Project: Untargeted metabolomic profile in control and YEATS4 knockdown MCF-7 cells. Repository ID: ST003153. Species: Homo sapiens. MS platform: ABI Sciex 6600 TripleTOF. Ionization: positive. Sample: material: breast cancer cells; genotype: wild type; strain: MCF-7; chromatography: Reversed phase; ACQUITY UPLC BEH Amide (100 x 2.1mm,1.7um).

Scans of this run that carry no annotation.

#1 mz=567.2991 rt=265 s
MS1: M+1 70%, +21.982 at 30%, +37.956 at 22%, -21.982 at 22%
m/z & Height \\
567.302 & 1000 \\
559.184 & 500 \\
549.275 & 1000 \\
549.140 & 500 \\
531.073 & 500 \\
507.165 & 1000 \\
506.124 & 500 \\
505.192 & 500 \\
481.085 & 500 \\
462.263 & 1000 \\
462.096 & 500 \\
440.200 & 428 \\
439.663 & 428 \\
436.114 & 500 \\
434.876 & 428 \\
434.249 & 1000 \\
429.445 & 428 \\
428.330 & 428 \\
391.203 & 500 \\
374.899 & 428 \\
371.107 & 428 \\
370.890 & 428 \\
370.171 & 428 \\
367.038 & 428 \\
349.165 & 1000 \\
333.191 & 1000 \\
315.187 & 500 \\
299.190 & 500 \\
295.811 & 500 \\
277.152 & 500 \\
228.144 & 500 \\
219.151 & 500 \\
200.138 & 500 \\
183.167 & 500 \\
119.998 & 500 \\
45.934 & 500 \\

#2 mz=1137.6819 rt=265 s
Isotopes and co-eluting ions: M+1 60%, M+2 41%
m/z & Height \\
1137.689 & 1000 \\
1107.619 & 91 \\
1106.721 & 91 \\
1077.957 & 91 \\
1074.420 & 91 \\
1052.295 & 91 \\
1041.985 & 91 \\
1001.752 & 91 \\
926.432 & 91 \\
880.919 & 91 \\
850.285 & 78 \\
840.242 & 91 \\
840.051 & 78 \\
815.247 & 78 \\
812.204 & 78 \\
810.327 & 78 \\
802.162 & 78 \\
797.869 & 78 \\
796.405 & 78 \\
795.018 & 78 \\
792.120 & 78 \\
787.329 & 78 \\
782.612 & 78 \\
781.685 & 78 \\
776.718 & 78 \\
776.546 & 78 \\
772.244 & 78 \\
771.076 & 91 \\
768.300 & 91 \\
567.399 & 91 \\
469.464 & 91 \\
401.074 & 91 \\
365.137 & 91 \\
360.060 & 91 \\
280.856 & 91 \\
170.869 & 182 \\

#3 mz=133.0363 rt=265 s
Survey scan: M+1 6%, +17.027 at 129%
m/z & Height \\
121.913 & 44 \\
94.003 & 37 \\
92.951 & 37 \\
89.991 & 37 \\
88.931 & 37 \\
88.028 & 37 \\
87.103 & 1000 \\
86.100 & 362 \\
85.945 & 37 \\
85.017 & 87 \\
78.050 & 44 \\
77.005 & 131 \\
73.964 & 44 \\
72.004 & 259 \\
70.997 & 174 \\
70.076 & 785 \\
69.073 & 218 \\
68.066 & 44 \\
61.012 & 699 \\
58.995 & 218 \\
58.065 & 131 \\
57.052 & 87 \\
56.052 & 44 \\
53.041 & 131 \\
49.012 & 44 \\
48.062 & 37 \\
46.997 & 87 \\
45.989 & 87 \\
45.055 & 313 \\
44.052 & 772 \\
43.928 & 37 \\
43.055 & 682 \\
42.043 & 413 \\
41.929 & 37 \\
41.041 & 339 \\
40.030 & 44 \\

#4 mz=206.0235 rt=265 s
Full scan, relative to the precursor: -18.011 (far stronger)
m/z & Height \\
185.953 & 48 \\
171.066 & 143 \\
160.083 & 95 \\
156.071 & 48 \\
150.062 & 95 \\
147.071 & 191 \\
146.064 & 95 \\
145.091 & 143 \\
144.090 & 48 \\
143.080 & 48 \\
142.041 & 95 \\
138.104 & 41 \\
137.112 & 48 \\
133.087 & 48 \\
132.072 & 48 \\
131.074 & 48 \\
124.030 & 492 \\
119.075 & 191 \\
118.080 & 95 \\
117.059 & 95 \\
115.053 & 48 \\
111.007 & 343 \\
105.953 & 95 \\
102.977 & 48 \\
101.013 & 95 \\
98.976 & 48 \\
86.099 & 191 \\
83.001 & 1000 \\
82.007 & 48 \\
80.040 & 48 \\
77.090 & 48 \\
74.024 & 48 \\
72.081 & 48 \\
70.066 & 48 \\
58.980 & 48 \\
43.063 & 48 \\

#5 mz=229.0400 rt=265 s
m/z & Height \\
146.921 & 413 \\
142.003 & 328 \\
139.990 & 66 \\
139.009 & 131 \\
128.964 & 66 \\
126.994 & 66 \\
124.047 & 66 \\
120.091 & 66 \\
119.898 & 66 \\
118.952 & 197 \\
116.073 & 66 \\
113.972 & 66 \\
112.013 & 66 \\
111.007 & 66 \\
109.994 & 66 \\
108.016 & 131 \\
103.932 & 131 \\
102.953 & 131 \\
100.938 & 131 \\
98.961 & 66 \\
96.021 & 131 \\
93.999 & 328 \\
90.975 & 66 \\
86.959 & 66 \\
86.101 & 197 \\
84.947 & 66 \\
83.976 & 66 \\
82.996 & 131 \\
81.998 & 1000 \\
79.983 & 131 \\
72.944 & 66 \\
70.068 & 131 \\
69.068 & 66 \\
56.964 & 521 \\
56.057 & 66 \\
42.951 & 66 \\

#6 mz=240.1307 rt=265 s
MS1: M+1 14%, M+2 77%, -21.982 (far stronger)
m/z & Height \\
240.130 & 378 \\
222.122 & 946 \\
204.100 & 189 \\
193.107 & 189 \\
178.096 & 1000 \\
170.049 & 189 \\
165.031 & 162 \\
163.969 & 162 \\
163.063 & 162 \\
162.056 & 162 \\
160.085 & 378 \\
156.971 & 162 \\
156.842 & 162 \\
141.050 & 378 \\
137.092 & 189 \\
136.080 & 189 \\
134.065 & 189 \\
126.967 & 378 \\
120.046 & 189 \\
116.076 & 189 \\
112.055 & 189 \\
109.989 & 189 \\
99.977 & 567 \\
98.979 & 1000 \\
93.986 & 189 \\
93.059 & 189 \\
81.997 & 378 \\
73.025 & 189 \\
70.066 & 189 \\
63.929 & 189 \\
56.969 & 189 \\
53.970 & 162 \\
52.922 & 162 \\
51.904 & 162 \\
45.036 & 378 \\
40.956 & 189 \\

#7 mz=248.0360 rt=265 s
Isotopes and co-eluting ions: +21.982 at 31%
m/z & Height \\
202.081 & 94 \\
188.011 & 189 \\
170.051 & 94 \\
146.923 & 142 \\
144.021 & 142 \\
142.976 & 47 \\
142.001 & 589 \\
139.992 & 94 \\
128.975 & 47 \\
120.081 & 189 \\
119.961 & 94 \\
118.950 & 189 \\
116.991 & 94 \\
115.989 & 189 \\
112.009 & 259 \\
111.003 & 142 \\
109.992 & 94 \\
108.989 & 47 \\
103.925 & 236 \\
102.954 & 236 \\
100.942 & 142 \\
100.033 & 47 \\
98.978 & 339 \\
97.993 & 47 \\
93.997 & 142 \\
86.960 & 142 \\
86.098 & 94 \\
84.933 & 47 \\
83.979 & 94 \\
83.001 & 94 \\
81.999 & 1000 \\
79.981 & 94 \\
71.952 & 94 \\
56.965 & 469 \\
54.985 & 47 \\
48.913 & 47 \\

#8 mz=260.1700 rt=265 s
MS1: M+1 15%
m/z & Height \\
188.009 & 17 \\
159.001 & 17 \\
157.050 & 17 \\
147.083 & 25 \\
141.996 & 17 \\
140.008 & 17 \\
136.924 & 17 \\
130.053 & 81 \\
116.988 & 25 \\
98.978 & 1000 \\
86.100 & 34 \\
85.029 & 17 \\
84.048 & 34 \\
82.001 & 17 \\
74.007 & 17 \\
71.953 & 25 \\
54.986 & 34 \\
44.051 & 17 \\

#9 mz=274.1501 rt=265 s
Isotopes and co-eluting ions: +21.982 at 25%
m/z & Height \\
214.104 & 315 \\
191.996 & 79 \\
188.023 & 79 \\
187.079 & 79 \\
186.102 & 79 \\
179.033 & 79 \\
173.042 & 79 \\
170.013 & 158 \\
168.992 & 79 \\
168.090 & 394 \\
161.093 & 79 \\
155.992 & 79 \\
153.081 & 158 \\
145.994 & 79 \\
143.063 & 79 \\
142.063 & 236 \\
128.994 & 79 \\
124.915 & 79 \\
124.055 & 315 \\
118.984 & 79 \\
115.088 & 79 \\
114.059 & 315 \\
113.016 & 79 \\
111.007 & 158 \\
102.957 & 79 \\
100.976 & 79 \\
98.979 & 908 \\
97.996 & 79 \\
89.966 & 79 \\
87.107 & 79 \\
86.098 & 236 \\
83.000 & 236 \\
81.996 & 79 \\
60.963 & 79 \\
56.968 & 158 \\
44.051 & 1000 \\

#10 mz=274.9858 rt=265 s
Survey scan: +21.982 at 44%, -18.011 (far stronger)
m/z & Height \\
256.939 & 68 \\
234.060 & 68 \\
215.103 & 68 \\
214.963 & 136 \\
214.096 & 68 \\
210.144 & 68 \\
207.127 & 68 \\
196.950 & 136 \\
190.080 & 68 \\
187.103 & 68 \\
175.030 & 68 \\
174.049 & 68 \\
172.202 & 68 \\
171.033 & 68 \\
170.071 & 68 \\
169.094 & 136 \\
162.101 & 68 \\
157.015 & 136 \\
155.026 & 136 \\
152.036 & 136 \\
146.028 & 68 \\
143.068 & 68 \\
127.130 & 68 \\
116.988 & 136 \\
112.990 & 68 \\
112.004 & 68 \\
102.968 & 339 \\
98.978 & 1000 \\
88.970 & 68 \\
87.966 & 68 \\
87.099 & 68 \\
86.099 & 136 \\
85.099 & 68 \\
83.997 & 68 \\
60.962 & 68 \\
44.051 & 136 \\

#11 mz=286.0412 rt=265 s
m/z & Height \\
286.045 & 396 \\
268.022 & 264 \\
250.016 & 264 \\
242.936 & 264 \\
241.017 & 396 \\
214.956 & 264 \\
204.036 & 1000 \\
186.029 & 396 \\
184.946 & 660 \\
179.057 & 132 \\
178.057 & 264 \\
177.096 & 132 \\
176.043 & 264 \\
174.031 & 132 \\
173.103 & 264 \\
172.948 & 660 \\
172.005 & 132 \\
170.055 & 396 \\
160.997 & 132 \\
160.014 & 132 \\
156.953 & 264 \\
154.939 & 683 \\
154.086 & 132 \\
152.048 & 132 \\
149.855 & 132 \\
148.003 & 132 \\
147.018 & 396 \\
140.919 & 264 \\
139.041 & 132 \\
138.086 & 132 \\
136.928 & 132 \\
112.927 & 264 \\
98.975 & 264 \\
86.098 & 264 \\
70.067 & 264 \\
67.980 & 264 \\

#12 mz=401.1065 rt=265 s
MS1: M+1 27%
m/z & Height \\
383.142 & 250 \\
359.967 & 250 \\
357.125 & 250 \\
341.095 & 1000 \\
339.110 & 250 \\
332.376 & 250 \\
320.129 & 500 \\
292.141 & 214 \\
291.997 & 214 \\
291.270 & 214 \\
291.082 & 250 \\
288.019 & 500 \\
286.804 & 214 \\
272.133 & 250 \\
272.001 & 250 \\
270.067 & 250 \\
258.968 & 250 \\
256.973 & 500 \\
256.036 & 214 \\
253.983 & 214 \\
253.106 & 250 \\
252.047 & 214 \\
244.112 & 250 \\
222.088 & 250 \\
214.102 & 250 \\
204.032 & 250 \\
199.104 & 250 \\
189.867 & 250 \\
172.950 & 250 \\
151.062 & 250 \\
150.064 & 250 \\
140.908 & 250 \\
139.962 & 250 \\
86.094 & 250 \\
52.986 & 250 \\
52.036 & 250 \\

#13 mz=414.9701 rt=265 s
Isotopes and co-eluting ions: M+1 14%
m/z & Height \\
401.111 & 40 \\
397.076 & 40 \\
372.939 & 40 \\
355.072 & 40 \\
353.078 & 40 \\
341.074 & 40 \\
332.945 & 40 \\
332.064 & 40 \\
329.102 & 40 \\
314.912 & 40 \\
314.070 & 158 \\
312.081 & 119 \\
310.219 & 79 \\
304.932 & 34 \\
304.804 & 34 \\
302.896 & 40 \\
301.679 & 34 \\
299.092 & 34 \\
296.026 & 40 \\
289.057 & 79 \\
284.099 & 40 \\
274.985 & 119 \\
270.064 & 119 \\
256.973 & 1000 \\
256.324 & 40 \\
245.026 & 79 \\
244.022 & 79 \\
243.044 & 40 \\
226.976 & 40 \\
214.971 & 40 \\
198.981 & 40 \\
196.928 & 40 \\
150.062 & 40 \\
98.982 & 40 \\
84.034 & 40 \\
70.062 & 40 \\

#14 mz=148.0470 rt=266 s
m/z & Height \\
148.044 & 49 \\
130.111 & 49 \\
120.012 & 49 \\
106.970 & 42 \\
104.109 & 42 \\
103.862 & 42 \\
103.047 & 42 \\
102.011 & 49 \\
97.004 & 42 \\
96.056 & 42 \\
91.122 & 42 \\
89.041 & 49 \\
88.028 & 146 \\
87.908 & 42 \\
85.073 & 49 \\
84.046 & 49 \\
83.058 & 42 \\
74.007 & 1000 \\
71.042 & 49 \\
67.041 & 42 \\
64.933 & 42 \\
63.989 & 42 \\
62.979 & 42 \\
61.012 & 42 \\
60.886 & 42 \\
59.052 & 42 \\
58.068 & 146 \\
56.053 & 42 \\
52.902 & 42 \\
50.076 & 42 \\
49.018 & 42 \\
46.998 & 327 \\
44.981 & 49 \\
44.047 & 42 \\
43.907 & 42 \\
41.036 & 42 \\

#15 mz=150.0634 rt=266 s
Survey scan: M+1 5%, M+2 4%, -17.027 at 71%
m/z & Height \\
133.035 & 12 \\
104.054 & 16 \\
102.059 & 22 \\
87.029 & 63 \\
85.029 & 10 \\
84.044 & 21 \\
77.006 & 13 \\
74.027 & 70 \\
61.012 & 1000 \\
56.051 & 596 \\
44.981 & 21 \\

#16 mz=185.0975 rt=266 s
m/z & Height \\
143.021 & 36 \\
141.048 & 36 \\
140.017 & 30 \\
139.026 & 30 \\
136.932 & 30 \\
135.010 & 30 \\
134.863 & 30 \\
133.038 & 71 \\
131.128 & 30 \\
130.980 & 30 \\
127.151 & 30 \\
126.049 & 30 \\
113.007 & 36 \\
112.004 & 71 \\
111.001 & 107 \\
109.064 & 36 \\
102.971 & 1000 \\
102.015 & 107 \\
101.007 & 71 \\
94.132 & 36 \\
92.981 & 36 \\
87.030 & 71 \\
85.011 & 36 \\
84.001 & 398 \\
83.004 & 178 \\
75.948 & 71 \\
74.025 & 142 \\
70.993 & 36 \\
61.011 & 894 \\
58.980 & 142 \\
57.032 & 36 \\
56.049 & 452 \\
46.053 & 36 \\
43.950 & 36 \\
43.021 & 30 \\
42.047 & 30 \\

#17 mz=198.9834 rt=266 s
m/z & Height \\
172.977 & 46 \\
157.980 & 46 \\
155.929 & 39 \\
154.055 & 46 \\
145.965 & 39 \\
144.959 & 183 \\
143.969 & 39 \\
143.142 & 39 \\
141.899 & 39 \\
141.041 & 46 \\
140.848 & 39 \\
140.065 & 39 \\
138.959 & 92 \\
137.845 & 39 \\
134.964 & 39 \\
133.139 & 39 \\
130.952 & 39 \\
126.970 & 295 \\
116.972 & 137 \\
113.988 & 92 \\
112.924 & 92 \\
99.985 & 183 \\
98.979 & 1000 \\
96.998 & 92 \\
87.030 & 46 \\
86.103 & 92 \\
85.948 & 92 \\
82.980 & 46 \\
74.096 & 46 \\
72.080 & 46 \\
71.948 & 46 \\
69.036 & 46 \\
57.938 & 92 \\
56.966 & 137 \\
54.987 & 92 \\
44.050 & 46 \\

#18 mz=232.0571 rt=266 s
m/z & Height \\
214.123 & 17 \\
187.030 & 34 \\
186.179 & 51 \\
186.045 & 34 \\
185.149 & 17 \\
184.047 & 17 \\
177.787 & 17 \\
173.087 & 17 \\
172.012 & 17 \\
169.019 & 17 \\
163.829 & 17 \\
158.903 & 15 \\
156.945 & 15 \\
156.022 & 34 \\
155.021 & 17 \\
154.912 & 15 \\
154.037 & 34 \\
139.026 & 51 \\
138.045 & 34 \\
126.969 & 17 \\
126.041 & 51 \\
123.052 & 17 \\
116.972 & 17 \\
112.994 & 17 \\
112.013 & 17 \\
111.010 & 34 \\
104.055 & 34 \\
100.984 & 34 \\
100.080 & 17 \\
98.983 & 34 \\
85.030 & 1000 \\
83.001 & 34 \\
61.012 & 51 \\
60.083 & 34 \\
59.070 & 17 \\
43.934 & 17 \\

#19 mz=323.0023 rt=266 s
m/z & Height \\
307.123 & 28 \\
305.173 & 28 \\
303.985 & 28 \\
279.114 & 28 \\
259.004 & 139 \\
256.970 & 28 \\
249.015 & 28 \\
240.991 & 1000 \\
240.254 & 28 \\
236.040 & 56 \\
228.053 & 24 \\
227.022 & 24 \\
223.200 & 24 \\
222.983 & 24 \\
222.107 & 24 \\
221.770 & 24 \\
221.032 & 24 \\
218.893 & 24 \\
216.027 & 24 \\
215.115 & 24 \\
209.993 & 28 \\
207.060 & 28 \\
204.016 & 28 \\
198.971 & 28 \\
194.930 & 28 \\
192.002 & 28 \\
130.933 & 28 \\
116.983 & 28 \\
106.945 & 28 \\
98.978 & 866 \\
86.100 & 56 \\
83.081 & 28 \\
71.959 & 56 \\
61.891 & 28 \\
59.035 & 28 \\
53.073 & 28 \\

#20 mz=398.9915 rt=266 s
m/z & Height \\
358.130 & 224 \\
342.061 & 224 \\
341.074 & 112 \\
330.008 & 112 \\
329.046 & 112 \\
328.047 & 224 \\
317.747 & 112 \\
295.028 & 112 \\
286.985 & 112 \\
286.040 & 1000 \\
284.152 & 112 \\
274.981 & 224 \\
270.046 & 112 \\
269.778 & 112 \\
269.169 & 112 \\
268.038 & 112 \\
256.970 & 912 \\
250.094 & 112 \\
238.007 & 112 \\
227.082 & 224 \\
224.112 & 112 \\
214.965 & 112 \\
213.122 & 224 \\
210.984 & 112 \\
198.979 & 112 \\
172.957 & 112 \\
170.047 & 112 \\
169.098 & 112 \\
164.165 & 112 \\
156.085 & 112 \\
154.940 & 112 \\
136.952 & 112 \\
129.058 & 112 \\
98.982 & 224 \\
86.088 & 112 \\
72.080 & 112 \\

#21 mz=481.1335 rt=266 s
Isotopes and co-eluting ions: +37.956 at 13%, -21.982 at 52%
m/z & Height \\
481.140 & 1000 \\
463.055 & 200 \\
453.907 & 100 \\
440.176 & 100 \\
429.040 & 100 \\
421.185 & 100 \\
421.072 & 100 \\
419.085 & 100 \\
417.142 & 200 \\
403.114 & 100 \\
401.035 & 100 \\
400.725 & 100 \\
399.126 & 761 \\
398.977 & 301 \\
380.010 & 100 \\
375.056 & 100 \\
363.029 & 86 \\
362.376 & 86 \\
350.064 & 200 \\
341.038 & 100 \\
338.993 & 100 \\
328.052 & 100 \\
326.055 & 100 \\
323.138 & 200 \\
317.191 & 100 \\
300.916 & 100 \\
295.724 & 100 \\
286.031 & 301 \\
280.110 & 100 \\
274.997 & 100 \\
256.975 & 697 \\
252.060 & 301 \\
240.991 & 100 \\
233.001 & 100 \\
224.849 & 100 \\
188.951 & 100 \\

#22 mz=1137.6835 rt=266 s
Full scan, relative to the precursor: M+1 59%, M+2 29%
m/z & Height \\
1137.680 & 1000 \\
1134.023 & 70 \\
1115.862 & 70 \\
1107.877 & 70 \\
1107.690 & 70 \\
1107.568 & 70 \\
1062.633 & 140 \\
1056.703 & 70 \\
1054.097 & 70 \\
1013.149 & 70 \\
972.948 & 70 \\
767.008 & 70 \\
746.576 & 60 \\
744.841 & 60 \\
742.920 & 60 \\
741.986 & 60 \\
736.934 & 60 \\
736.537 & 60 \\
736.434 & 60 \\
732.633 & 60 \\
732.104 & 60 \\
726.559 & 60 \\
724.273 & 60 \\
720.288 & 60 \\
716.785 & 60 \\
715.690 & 60 \\
714.563 & 60 \\
714.199 & 60 \\
634.584 & 70 \\
620.845 & 70 \\
554.055 & 70 \\
481.143 & 140 \\
461.535 & 70 \\
440.064 & 70 \\
399.129 & 140 \\
173.020 & 70 \\

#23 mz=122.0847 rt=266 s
m/z & Height \\
117.997 & 200 \\
108.035 & 200 \\
107.080 & 200 \\
104.074 & 171 \\
103.970 & 171 \\
103.058 & 200 \\
101.131 & 171 \\
100.972 & 171 \\
96.007 & 171 \\
95.064 & 171 \\
94.010 & 171 \\
92.992 & 171 \\
92.063 & 171 \\
91.091 & 171 \\
86.070 & 171 \\
85.939 & 171 \\
83.957 & 171 \\
82.050 & 171 \\
80.053 & 200 \\
78.959 & 171 \\
74.063 & 200 \\
69.035 & 171 \\
68.052 & 171 \\
64.990 & 171 \\
59.034 & 171 \\
57.035 & 1000 \\
56.050 & 800 \\
54.039 & 171 \\
52.990 & 171 \\
50.005 & 171 \\
48.923 & 171 \\
45.057 & 171 \\
44.022 & 171 \\
43.004 & 171 \\
42.044 & 171 \\
41.041 & 400 \\

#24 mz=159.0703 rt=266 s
m/z & Height \\
155.058 & 20 \\
144.077 & 20 \\
143.073 & 20 \\
142.070 & 20 \\
140.048 & 20 \\
136.082 & 20 \\
135.165 & 17 \\
132.087 & 100 \\
131.974 & 17 \\
131.078 & 17 \\
130.066 & 219 \\
129.055 & 17 \\
127.967 & 17 \\
125.025 & 17 \\
124.911 & 17 \\
124.089 & 17 \\
121.946 & 17 \\
120.899 & 17 \\
118.069 & 40 \\
117.061 & 236 \\
115.056 & 209 \\
106.064 & 20 \\
105.087 & 40 \\
103.034 & 20 \\
98.976 & 1000 \\
93.058 & 40 \\
91.060 & 20 \\
72.083 & 20 \\
71.953 & 234 \\
56.968 & 20 \\
54.986 & 354 \\
50.057 & 17 \\
48.963 & 17 \\
45.049 & 17 \\
43.025 & 17 \\
40.999 & 17 \\

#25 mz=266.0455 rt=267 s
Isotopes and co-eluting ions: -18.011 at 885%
m/z & Height \\
230.223 & 286 \\
225.026 & 1000 \\
203.142 & 286 \\
202.032 & 286 \\
201.012 & 286 \\
199.957 & 286 \\
199.064 & 286 \\
191.035 & 286 \\
190.022 & 286 \\
188.009 & 286 \\
186.022 & 286 \\
181.984 & 286 \\
181.013 & 333 \\
180.027 & 286 \\
179.063 & 333 \\
178.045 & 286 \\
177.072 & 286 \\
176.043 & 333 \\
175.076 & 286 \\
174.094 & 286 \\
173.207 & 286 \\
172.965 & 286 \\
172.014 & 286 \\
166.023 & 333 \\
146.995 & 333 \\
139.950 & 333 \\
136.067 & 333 \\
123.077 & 333 \\
112.010 & 333 \\
103.005 & 333 \\
101.066 & 667 \\
98.978 & 333 \\
85.032 & 333 \\
57.035 & 667 \\
56.005 & 333 \\
43.018 & 667 \\

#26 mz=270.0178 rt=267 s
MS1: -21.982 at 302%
m/z & Height \\
206.020 & 176 \\
188.009 & 1000 \\
156.971 & 176 \\
154.072 & 176 \\
146.918 & 88 \\
144.018 & 176 \\
142.006 & 494 \\
140.980 & 176 \\
140.043 & 88 \\
138.923 & 88 \\
137.089 & 88 \\
136.067 & 176 \\
128.972 & 88 \\
127.968 & 88 \\
125.975 & 88 \\
124.047 & 176 \\
120.080 & 176 \\
119.966 & 88 \\
118.949 & 264 \\
114.956 & 88 \\
112.015 & 352 \\
109.997 & 88 \\
108.017 & 88 \\
104.109 & 264 \\
103.925 & 88 \\
102.955 & 699 \\
100.939 & 176 \\
98.976 & 176 \\
94.005 & 176 \\
87.959 & 88 \\
83.980 & 176 \\
81.997 & 749 \\
72.960 & 88 \\
71.954 & 88 \\
70.979 & 88 \\
56.966 & 439 \\

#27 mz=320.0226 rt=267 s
m/z & Height \\
275.009 & 333 \\
260.955 & 333 \\
242.945 & 333 \\
237.998 & 333 \\
219.995 & 333 \\
214.965 & 667 \\
212.065 & 333 \\
200.033 & 333 \\
191.994 & 333 \\
189.012 & 667 \\
188.007 & 667 \\
176.050 & 333 \\
174.952 & 333 \\
172.950 & 333 \\
171.002 & 333 \\
170.055 & 667 \\
158.999 & 667 \\
154.935 & 333 \\
144.989 & 333 \\
139.052 & 333 \\
132.106 & 667 \\
120.052 & 333 \\
118.963 & 333 \\
115.985 & 333 \\
114.056 & 667 \\
113.066 & 667 \\
104.109 & 333 \\
102.954 & 333 \\
86.100 & 1000 \\
81.996 & 1000 \\
74.925 & 333 \\
70.062 & 333 \\
62.973 & 333 \\
56.962 & 333 \\
54.076 & 333 \\
46.069 & 333 \\

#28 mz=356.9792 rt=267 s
m/z & Height \\
339.014 & 333 \\
328.045 & 667 \\
321.090 & 333 \\
296.943 & 667 \\
295.006 & 333 \\
285.979 & 667 \\
274.969 & 333 \\
272.043 & 333 \\
270.922 & 333 \\
269.254 & 333 \\
266.052 & 333 \\
264.093 & 333 \\
257.978 & 667 \\
256.973 & 1000 \\
256.018 & 333 \\
253.981 & 1000 \\
244.033 & 333 \\
241.004 & 333 \\
230.980 & 333 \\
228.000 & 667 \\
226.991 & 333 \\
226.005 & 333 \\
223.994 & 333 \\
214.958 & 1000 \\
212.030 & 333 \\
208.036 & 333 \\
200.972 & 333 \\
195.790 & 333 \\
188.005 & 333 \\
182.998 & 667 \\
168.970 & 333 \\
167.810 & 333 \\
159.082 & 333 \\
98.978 & 667 \\
60.002 & 286 \\
58.076 & 286 \\

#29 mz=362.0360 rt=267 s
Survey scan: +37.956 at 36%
m/z & Height \\
321.115 & 289 \\
302.160 & 289 \\
270.975 & 577 \\
269.968 & 289 \\
264.061 & 144 \\
260.969 & 433 \\
254.050 & 144 \\
242.908 & 144 \\
242.002 & 144 \\
240.984 & 144 \\
235.938 & 144 \\
231.021 & 144 \\
230.078 & 144 \\
218.954 & 144 \\
218.004 & 144 \\
214.961 & 835 \\
213.051 & 144 \\
199.132 & 144 \\
196.946 & 144 \\
190.015 & 144 \\
188.055 & 144 \\
174.911 & 144 \\
172.952 & 1000 \\
171.059 & 144 \\
170.058 & 144 \\
169.824 & 144 \\
154.942 & 144 \\
153.938 & 144 \\
147.081 & 144 \\
141.016 & 144 \\
132.108 & 289 \\
110.964 & 144 \\
100.028 & 144 \\
98.982 & 144 \\
86.104 & 144 \\
56.959 & 144 \\

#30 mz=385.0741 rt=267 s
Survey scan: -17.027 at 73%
m/z & Height \\
367.057 & 1000 \\
362.018 & 500 \\
344.042 & 500 \\
328.055 & 500 \\
325.117 & 1000 \\
307.041 & 500 \\
304.900 & 500 \\
304.135 & 500 \\
299.966 & 500 \\
286.036 & 500 \\
282.975 & 500 \\
271.978 & 500 \\
270.971 & 500 \\
264.287 & 428 \\
263.303 & 428 \\
260.969 & 428 \\
256.986 & 1000 \\
254.063 & 500 \\
241.997 & 500 \\
241.071 & 500 \\
239.962 & 500 \\
237.994 & 500 \\
233.963 & 1000 \\
231.102 & 500 \\
229.990 & 500 \\
228.119 & 500 \\
214.911 & 500 \\
213.971 & 500 \\
213.063 & 500 \\
180.994 & 1000 \\
178.188 & 500 \\
172.944 & 1000 \\
126.039 & 500 \\
116.070 & 500 \\
96.945 & 500 \\
86.103 & 500 \\

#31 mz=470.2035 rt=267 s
m/z & Height \\
470.201 & 1000 \\
451.464 & 141 \\
429.061 & 141 \\
410.060 & 421 \\
407.449 & 141 \\
393.034 & 141 \\
384.059 & 141 \\
368.971 & 141 \\
357.109 & 120 \\
355.735 & 120 \\
354.112 & 120 \\
353.005 & 120 \\
352.091 & 120 \\
350.038 & 141 \\
340.117 & 120 \\
339.022 & 141 \\
331.109 & 141 \\
328.045 & 873 \\
325.058 & 141 \\
316.100 & 120 \\
315.911 & 120 \\
315.324 & 141 \\
314.977 & 120 \\
312.202 & 120 \\
312.061 & 141 \\
311.239 & 120 \\
298.097 & 281 \\
296.962 & 141 \\
288.177 & 141 \\
261.146 & 141 \\
256.970 & 281 \\
214.965 & 141 \\
213.127 & 141 \\
211.777 & 141 \\
132.105 & 141 \\
119.915 & 141 \\

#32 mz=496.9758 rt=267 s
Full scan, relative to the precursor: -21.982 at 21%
m/z & Height \\
486.900 & 157 \\
479.295 & 157 \\
479.065 & 157 \\
470.213 & 157 \\
456.137 & 313 \\
446.925 & 157 \\
438.097 & 157 \\
437.074 & 313 \\
425.792 & 157 \\
414.984 & 313 \\
414.074 & 157 \\
401.271 & 134 \\
397.351 & 134 \\
397.079 & 157 \\
396.136 & 134 \\
393.031 & 157 \\
374.953 & 157 \\
362.973 & 157 \\
355.308 & 134 \\
353.974 & 134 \\
353.271 & 134 \\
352.973 & 134 \\
352.065 & 134 \\
338.973 & 470 \\
328.050 & 313 \\
313.084 & 157 \\
279.957 & 157 \\
274.990 & 157 \\
256.970 & 1000 \\
256.261 & 157 \\
211.955 & 157 \\
180.977 & 157 \\
136.057 & 157 \\
133.045 & 157 \\
124.989 & 157 \\
123.033 & 157 \\

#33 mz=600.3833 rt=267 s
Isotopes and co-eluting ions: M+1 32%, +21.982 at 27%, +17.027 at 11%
m/z & Height \\
582.387 & 333 \\
565.332 & 333 \\
561.060 & 333 \\
559.098 & 333 \\
554.727 & 333 \\
551.352 & 333 \\
540.075 & 333 \\
535.187 & 333 \\
515.114 & 333 \\
497.131 & 333 \\
486.035 & 333 \\
469.031 & 333 \\
452.163 & 333 \\
445.156 & 286 \\
443.677 & 286 \\
442.713 & 286 \\
442.435 & 286 \\
440.312 & 286 \\
439.784 & 286 \\
439.434 & 286 \\
438.974 & 286 \\
437.424 & 286 \\
393.043 & 333 \\
391.879 & 333 \\
382.273 & 667 \\
333.163 & 333 \\
328.088 & 333 \\
268.232 & 667 \\
244.101 & 1000 \\
226.851 & 333 \\
214.246 & 333 \\
201.092 & 333 \\
187.845 & 333 \\
167.935 & 333 \\
127.039 & 333 \\
79.962 & 333 \\

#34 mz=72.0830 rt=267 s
m/z & Height \\
72.082 & 1000 \\
68.093 & 1000 \\
63.078 & 857 \\
62.221 & 857 \\
61.208 & 857 \\
61.029 & 1000 \\
60.875 & 857 \\
60.473 & 857 \\
60.014 & 857 \\
59.628 & 857 \\
59.448 & 857 \\
59.113 & 857 \\
59.003 & 857 \\
58.756 & 857 \\
58.014 & 857 \\
57.874 & 857 \\
57.060 & 1000 \\
56.937 & 857 \\
55.960 & 1000 \\
55.759 & 857 \\
55.555 & 857 \\
55.334 & 857 \\
55.055 & 1000 \\
54.811 & 857 \\
54.561 & 1000 \\
54.001 & 1000 \\
53.706 & 1000 \\
49.027 & 857 \\
47.958 & 857 \\
46.919 & 857 \\
44.981 & 857 \\
44.032 & 1000 \\
43.915 & 857 \\
42.992 & 857 \\
42.036 & 1000 \\
41.753 & 1000 \\

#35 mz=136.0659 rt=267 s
m/z & Height \\
136.066 & 405 \\
124.923 & 32 \\
119.039 & 1000 \\
110.113 & 27 \\
109.974 & 27 \\
109.014 & 96 \\
108.903 & 27 \\
107.979 & 27 \\
107.077 & 27 \\
105.927 & 27 \\
105.114 & 27 \\
101.948 & 27 \\
94.046 & 64 \\
92.028 & 128 \\
91.059 & 96 \\
90.125 & 32 \\
86.908 & 32 \\
85.923 & 32 \\
81.034 & 27 \\
77.907 & 27 \\
77.016 & 32 \\
76.033 & 27 \\
74.963 & 27 \\
72.080 & 27 \\
70.993 & 27 \\
69.053 & 27 \\
68.024 & 27 \\
67.029 & 96 \\
65.018 & 64 \\
63.983 & 27 \\
57.029 & 27 \\
55.031 & 32 \\
50.951 & 27 \\
49.975 & 32 \\
44.913 & 27 \\
42.954 & 27 \\

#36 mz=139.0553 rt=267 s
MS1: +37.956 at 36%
m/z & Height \\
139.059 & 46 \\
121.050 & 183 \\
119.043 & 91 \\
109.054 & 39 \\
107.082 & 39 \\
106.046 & 39 \\
105.120 & 39 \\
102.916 & 39 \\
102.073 & 39 \\
100.043 & 39 \\
97.044 & 91 \\
96.085 & 39 \\
95.070 & 91 \\
94.035 & 46 \\
93.050 & 247 \\
83.985 & 46 \\
81.038 & 46 \\
79.945 & 46 \\
79.034 & 91 \\
72.928 & 46 \\
68.057 & 46 \\
66.035 & 91 \\
56.966 & 1000 \\
56.050 & 39 \\
55.060 & 39 \\
54.040 & 39 \\
52.931 & 39 \\
51.041 & 39 \\
48.920 & 39 \\
47.006 & 46 \\
45.981 & 39 \\
43.914 & 39 \\
43.030 & 39 \\
42.036 & 46 \\
41.040 & 46 \\
40.021 & 39 \\

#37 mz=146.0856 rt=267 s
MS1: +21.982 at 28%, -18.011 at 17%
m/z & Height \\
87.044 & 65 \\
86.062 & 1000 \\
72.082 & 12 \\
69.035 & 89 \\
68.051 & 12 \\
45.034 & 66 \\
44.014 & 16 \\
43.019 & 61 \\
41.040 & 12 \\

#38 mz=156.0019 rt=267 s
m/z & Height \\
142.957 & 114 \\
141.001 & 114 \\
126.899 & 114 \\
122.054 & 98 \\
121.865 & 98 \\
121.118 & 98 \\
120.078 & 228 \\
119.877 & 98 \\
119.075 & 342 \\
118.923 & 98 \\
118.071 & 228 \\
117.062 & 98 \\
116.864 & 98 \\
111.979 & 114 \\
111.053 & 114 \\
110.073 & 1000 \\
102.053 & 114 \\
95.066 & 114 \\
93.045 & 571 \\
91.057 & 228 \\
87.044 & 114 \\
86.062 & 622 \\
85.061 & 114 \\
83.062 & 938 \\
82.055 & 342 \\
81.049 & 228 \\
72.938 & 228 \\
72.083 & 457 \\
70.957 & 342 \\
70.020 & 114 \\
69.032 & 228 \\
67.983 & 228 \\
67.045 & 114 \\
56.965 & 342 \\
56.051 & 228 \\
42.032 & 114 \\

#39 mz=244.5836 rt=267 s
m/z & Height \\
206.022 & 272 \\
190.030 & 136 \\
186.037 & 408 \\
185.032 & 136 \\
174.023 & 136 \\
170.029 & 136 \\
166.172 & 117 \\
166.045 & 117 \\
154.940 & 136 \\
147.013 & 272 \\
144.977 & 136 \\
142.035 & 887 \\
132.069 & 136 \\
124.028 & 272 \\
119.024 & 136 \\
116.960 & 136 \\
114.014 & 136 \\
111.009 & 136 \\
102.968 & 1000 \\
102.009 & 272 \\
101.008 & 272 \\
98.978 & 136 \\
96.923 & 136 \\
96.048 & 136 \\
83.999 & 272 \\
81.999 & 136 \\
80.009 & 136 \\
76.040 & 136 \\
72.960 & 136 \\
70.069 & 136 \\
67.983 & 680 \\
56.967 & 272 \\
55.978 & 136 \\
44.974 & 136 \\
42.980 & 136 \\
42.029 & 136 \\

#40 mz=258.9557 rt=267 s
m/z & Height \\
253.227 & 100 \\
197.944 & 100 \\
196.954 & 100 \\
193.905 & 86 \\
190.224 & 86 \\
187.032 & 86 \\
182.911 & 86 \\
180.807 & 86 \\
179.058 & 86 \\
178.045 & 86 \\
177.897 & 86 \\
176.873 & 86 \\
176.067 & 86 \\
174.955 & 86 \\
173.209 & 86 \\
172.942 & 100 \\
172.012 & 86 \\
169.793 & 86 \\
154.939 & 100 \\
152.864 & 100 \\
143.024 & 201 \\
127.032 & 100 \\
112.918 & 100 \\
102.956 & 100 \\
100.972 & 201 \\
99.983 & 302 \\
98.973 & 1000 \\
85.030 & 201 \\
82.048 & 100 \\
74.022 & 100 \\
68.991 & 100 \\
58.063 & 100 \\
56.964 & 86 \\
55.054 & 86 \\
54.008 & 86 \\
47.052 & 100 \\
